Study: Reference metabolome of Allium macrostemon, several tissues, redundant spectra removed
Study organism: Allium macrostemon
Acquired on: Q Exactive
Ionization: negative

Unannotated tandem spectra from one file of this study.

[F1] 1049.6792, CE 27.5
78.959[18]
152.996[3]
168.043[3]
224.069[8]
242.080[2]
255.233[99]
256.236[6]
480.309[100]
481.313[8]
554.347[4]

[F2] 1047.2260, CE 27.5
160.017[13]
175.040[9]
227.035[31]
229.050[7]
255.030[57]
284.032[62]
285.040[52]
827.204[100]
828.207[17]
1003.236[10]

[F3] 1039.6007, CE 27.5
78.959[54]
96.970[6]
150.980[2]
152.996[100]
171.006[4]
433.236[28]
434.241[1]
520.268[34]
521.272[3]

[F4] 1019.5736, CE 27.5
78.959[18]
152.996[31]
184.002[5]
227.033[4]
248.080[8]
277.217[64]
277.248[3]
278.220[4]
505.257[100]
506.259[9]

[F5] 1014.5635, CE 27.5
125.155[71]
233.803[75]
295.802[90]
324.180[87]
382.667[88]
597.511[100]
634.620[87]
